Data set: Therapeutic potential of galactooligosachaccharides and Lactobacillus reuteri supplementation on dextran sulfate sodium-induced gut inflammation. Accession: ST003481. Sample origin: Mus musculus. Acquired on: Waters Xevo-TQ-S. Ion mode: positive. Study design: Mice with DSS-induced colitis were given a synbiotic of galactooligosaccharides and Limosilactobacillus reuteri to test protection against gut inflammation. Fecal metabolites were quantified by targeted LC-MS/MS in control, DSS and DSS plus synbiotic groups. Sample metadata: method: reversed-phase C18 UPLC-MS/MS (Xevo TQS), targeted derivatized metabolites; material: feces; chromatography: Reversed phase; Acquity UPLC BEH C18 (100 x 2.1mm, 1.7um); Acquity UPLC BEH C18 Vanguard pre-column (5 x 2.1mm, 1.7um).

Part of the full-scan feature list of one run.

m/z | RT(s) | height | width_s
312.000 | 35 | 3.4e3 | 1
312.000 | 38 | 3.2e4 | 3
286.000 | 38 | 3.0e4 | 1
310.200 | 38 | 1.7e5 | 3
291.000 | 38 | 7.4e3 | 1
274.000 | 41 | 8.0e3 | 1
274.000 | 45 | 1.4e5 | 1
268.000 | 45 | 2.1e4 | 1
291.000 | 47 | 2.4e5 | 2
310.200 | 47 | 3.4e5 | 2
294.000 | 47 | 1.4e6 | 2
286.000 | 47 | 7.9e5 | 2
282.100 | 47 | 1.5e6 | 2
376.000 | 49 | 2.3e4 | 1
312.000 | 51 | 6.8e5 | 3
274.000 | 51 | 1.1e4 | 1
305.300 | 52 | 2.9e5 | 2
286.000 | 53 | 4.7e4 | 2
274.000 | 55 | 8.1e3 | 2
268.000 | 56 | 8.3e3 | 2
282.100 | 56 | 3.5e5 | 2
305.300 | 60 | 1.7e4 | 1
268.000 | 62 | 8.6e3 | 3
368.100 | 64 | 8.0e3 | 2
291.000 | 64 | 8.4e3 | 1
282.100 | 65 | 5.4e3 | 1
291.000 | 66 | 5.2e3 | 1
268.000 | 66 | 5.4e3 | 1
294.000 | 67 | 4.8e3 | 2
368.100 | 67 | 9.4e3 | 2
310.200 | 68 | 2.0e5 | 5
268.000 | 70 | 4.3e4 | 2
376.000 | 70 | 1.3e4 | 1
291.000 | 70 | 1.0e4 | 1
282.100 | 70 | 9.9e4 | 1
305.300 | 70 | 7.9e3 | 1
312.000 | 71 | 9.9e3 | 1
291.000 | 73 | 1.4e4 | 2
291.000 | 76 | 1.2e4 | 5
312.000 | 77 | 1.9e4 | 2
294.000 | 79 | 2.4e4 | 4
268.000 | 79 | 1.1e4 | 3
282.100 | 80 | 2.4e4 | 5
286.000 | 82 | 8.9e3 | 2
291.000 | 83 | 1.6e4 | 1
305.300 | 84 | 6.4e3 | 4
268.000 | 86 | 2.7e4 | 1
274.000 | 87 | 1.3e4 | 2
291.000 | 87 | 1.3e4 | 2
